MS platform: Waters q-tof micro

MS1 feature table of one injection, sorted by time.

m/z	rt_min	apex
975.761	6.40	6.0e3
884.709	6.41	6.7e3
843.729	6.41	2.9e3
761.586	6.41	1.3e3
854.689	6.41	3.7e3
632.631	6.41	3.4e3
896.711	6.41	3.4e3
884.731	6.41	2.9e3
860.682	6.41	1.4e3
870.748	6.42	4.4e3
633.632	6.42	1.5e3
972.741	6.43	2.8e3
841.713	6.43	1.8e3
829.710	6.44	4.9e3
805.569	6.44	1.9e3
681.578	6.44	1.6e3
760.583	6.44	1.6e3
828.690	6.44	2.4e3
805.585	6.44	2.2e3
831.593	6.44	2.2e3
810.659	6.44	1.6e3
784.642	6.44	1.5e3
784.651	6.45	1.8e3
828.654	6.45	1.8e3
811.662	6.45	1.4e3
839.696	6.46	3.1e3
948.740	6.46	3.0e3
832.685	6.47	5.8e3
694.683	6.47	4.9e3
1026.787	6.47	2.9e3
856.715	6.47	3.4e3
949.737	6.47	1.4e3
922.750	6.48	1.4e3
946.728	6.48	5.6e3
671.606	6.48	2.4e3
631.616	6.48	1.6e3
649.633	6.48	1.5e3
686.584	6.49	3.3e3
880.710	6.49	2.6e3
631.623	6.49	2.3e3
706.682	6.49	2.2e3
1027.809	6.49	1.4e3
670.613	6.49	6.2e3
880.720	6.49	2.3e3
648.626	6.50	3.5e3
102.128	6.50	3.3e3
676.660	6.50	1.4e3
922.726	6.50	3.1e3
687.587	6.50	1.6e3
851.699	6.50	2.6e3
682.684	6.51	3.8e3
685.629	6.51	1.4e3
662.585	6.52	7.5e3
644.635	6.52	2.4e3
700.598	6.52	1.4e3
701.409	6.52	1.3e3
826.672	6.53	2.7e3
186.222	6.53	1.6e3
827.666	6.53	1.3e3
301.142	6.53	1.3e3
709.513	6.53	1.3e3
603.554	6.53	4.5e3
1076.804	6.53	3.8e3
684.630	6.53	2.8e3
608.511	6.53	1.8e3
644.624	6.53	1.5e3
629.562	6.53	1.4e3
668.656	6.53	2.1e3
623.481	6.54	9.1e3
630.583	6.54	7.5e3
367.336	6.54	5.8e3
722.513	6.54	1.8e3
643.578	6.54	6.1e3
385.347	6.54	4.7e3
607.508	6.54	4.7e3
836.694	6.55	3.3e3
814.708	6.55	2.5e3
948.743	6.57	6.4e3
694.681	6.57	4.5e3
618.619	6.58	8.4e3
674.584	6.58	6.3e3
636.628	6.58	4.4e3
786.643	6.58	1.8e3
847.316	6.58	1.3e3
619.617	6.58	3.0e3
800.688	6.58	2.4e3
895.714	6.58	1.6e3
774.679	6.59	3.1e3
700.601	6.59	1.5e3
684.628	6.59	1.5e3
846.295	6.59	3.8e3
631.565	6.59	2.7e3
689.544	6.59	2.4e3
847.293	6.59	3.4e3
790.558	6.59	2.4e3
808.602	6.59	2.0e3
715.565	6.59	2.0e3
920.712	6.60	4.4e3
895.697	6.60	3.2e3
673.570	6.60	2.9e3
